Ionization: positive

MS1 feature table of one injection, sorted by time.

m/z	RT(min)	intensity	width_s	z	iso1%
155.990	17.94	6.8e1	11	-	-
371.789	17.94	4.8e1	3	-	-
152.998	17.94	4.6e1	8	-	-
200.993	17.94	4.5e1	7	-	-
124.958	17.94	4.0e1	12	-	-
180.992	17.94	3.6e1	4	-	-
267.886	17.94	3.3e1	5	-	-
143.040	17.94	3.3e1	12	-	-
275.884	17.96	1.0e2	7	-	-
453.781	17.96	7.2e1	8	-	-
102.016	17.96	5.8e1	3	-	-
494.808	17.96	5.6e1	10	-	-
263.862	17.96	5.3e1	7	-	-
375.788	17.96	3.9e1	10	-	-
176.975	17.96	3.2e1	4	-	-
488.708	17.96	3.2e1	8	-	-
131.972	17.97	3.8e1	6	-	-
146.980	17.97	3.7e1	4	-	-
147.969	17.98	9.5e1	15	-	-
453.772	17.98	7.1e1	5	-	-
305.885	17.98	5.3e1	10	-	-
275.888	17.99	1.1e2	8	-	-
254.854	17.99	9.3e1	5	-	-
143.964	17.99	6.6e1	11	-	-
142.963	17.99	1.3e2	22	-	-
129.957	17.99	3.3e1	10	-	-
114.967	18.00	1.1e2	24	-	-
361.789	18.00	3.7e1	5	-	-
480.713	18.01	6.5e1	8	-	-
263.864	18.01	5.9e1	23	-	-
277.860	18.01	5.0e1	3	-	-
318.791	18.02	6.2e1	8	-	-
139.965	18.03	1.4e2	21	-	-
276.897	18.03	6.2e1	10	-	-
288.886	18.03	5.7e1	6	-	-
172.962	18.03	4.8e1	3	-	-
199.988	18.03	3.4e1	4	-	-
363.786	18.04	1.3e2	10	-	-
183.981	18.04	5.2e1	7	-	-
509.714	18.04	4.6e1	11	-	-
260.878	18.04	4.3e1	3	-	-
112.958	18.04	4.0e1	13	-	-
184.987	18.05	5.7e1	5	-	-
244.871	18.06	5.6e1	5	-	-
131.935	18.07	3.4e1	3	-	-
480.721	18.10	3.7e1	4	-	-
318.795	18.10	5.7e1	6	-	-
244.867	18.10	4.3e1	7	-	-
453.768	18.10	3.9e1	3	-	-
143.960	18.12	6.9e1	48	-	-
155.985	18.13	3.2e1	5	-	-
158.003	18.16	7.9e1	10	-	-
115.968	18.19	4.8e1	10	-	-
158.002	18.22	6.5e1	22	-	-
363.790	18.27	3.3e1	12	-	-
111.973	18.28	6.6e1	4	-	-
145.932	18.28	4.8e1	12	-	-
258.882	18.30	1.1e2	9	-	-
139.964	18.31	6.1e1	3	-	-
115.965	18.36	3.2e1	7	-	-
139.965	18.38	5.6e1	17	-	-
149.955	18.43	3.5e1	13	-	-
111.972	18.45	3.7e1	6	-	-
258.884	18.48	5.2e1	6	-	-
142.961	18.54	4.5e1	17	-	-
135.944	18.61	4.9e1	5	-	-
107.951	18.62	3.1e1	20	-	-
139.965	18.74	3.7e1	12	-	-
145.931	18.82	4.9e1	46	-	-
146.937	18.89	4.4e1	27	-	-
142.958	18.89	3.1e1	6	-	-
146.935	18.98	4.9e1	9	-	-
146.937	19.15	5.7e1	26	-	-
145.934	19.17	5.7e1	3	-	-
135.946	19.20	6.7e1	49	-	-
149.954	19.23	3.1e1	4	-	-
106.990	19.26	3.3e1	3	-	-
145.931	19.31	5.2e1	7	-	-
149.952	19.32	3.6e1	11	-	-
128.947	19.35	5.2e1	11	-	-
